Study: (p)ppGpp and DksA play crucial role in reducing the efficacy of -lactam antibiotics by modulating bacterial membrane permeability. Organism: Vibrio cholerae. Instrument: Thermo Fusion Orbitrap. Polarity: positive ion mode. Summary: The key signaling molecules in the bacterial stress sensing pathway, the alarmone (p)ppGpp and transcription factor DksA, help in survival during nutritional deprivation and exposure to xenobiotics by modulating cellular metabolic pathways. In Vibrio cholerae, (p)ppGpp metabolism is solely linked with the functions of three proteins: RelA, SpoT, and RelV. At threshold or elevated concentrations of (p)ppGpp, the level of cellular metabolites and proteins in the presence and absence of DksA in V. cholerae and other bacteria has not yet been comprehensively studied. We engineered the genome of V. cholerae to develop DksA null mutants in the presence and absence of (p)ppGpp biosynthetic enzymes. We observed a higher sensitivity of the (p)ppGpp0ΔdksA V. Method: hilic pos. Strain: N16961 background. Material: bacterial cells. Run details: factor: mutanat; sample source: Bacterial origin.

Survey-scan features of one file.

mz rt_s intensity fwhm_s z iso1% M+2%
301.9001 318 6.2e3 9 - - -
354.2136 318 5.9e3 27 - - -
191.8871 318 5.6e3 21 - - -
450.6108 318 5.5e3 21 - - -
170.1288 318 5.4e3 25 - - -
233.1496 319 5.5e4 7 - - -
313.1143 319 2.2e4 13 - - -
470.5792 319 2.2e4 29 - - -
318.7196 319 1.8e4 30 - - -
120.0479 319 1.7e4 11 - - -
374.2287 319 1.6e4 14 - - -
472.5766 319 1.4e4 29 - - -
378.6753 319 1.3e4 29 - - -
188.8252 319 1.1e4 52 - - -
692.3769 319 9.1e3 25 - - -
166.0533 319 8.3e3 13 - - -
165.1023 319 8.1e3 7 - - -
306.1661 319 6.7e3 14 - - -
118.0322 319 6.5e3 11 - - -
382.1951 319 6.0e3 14 - - -
293.1748 319 5.4e3 14 - - -
172.1696 319 5.3e3 7 - - -
109.0761 319 5.2e3 41 - - -
252.1707 321 2.9e4 9 - - -
334.6934 321 2.4e4 32 - - -
983.3453 321 1.3e4 9 - - -
196.9523 321 1.1e4 20 - - -
674.3719 321 1.1e4 16 - - -
353.1474 321 1.0e4 14 - - -
466.5847 321 9.1e3 29 - - -
803.7370 321 8.9e3 14 - - -
274.1220 321 7.9e3 9 - - -
843.5991 321 7.5e3 18 - - -
189.8900 321 7.5e3 25 - - -
861.5705 321 7.4e3 16 - - -
445.2659 321 7.3e3 14 - - -
303.1486 321 7.2e3 22 - - -
222.7961 321 6.6e3 21 - - -
224.7931 321 6.5e3 21 - - -
248.7816 321 6.4e3 27 - - -
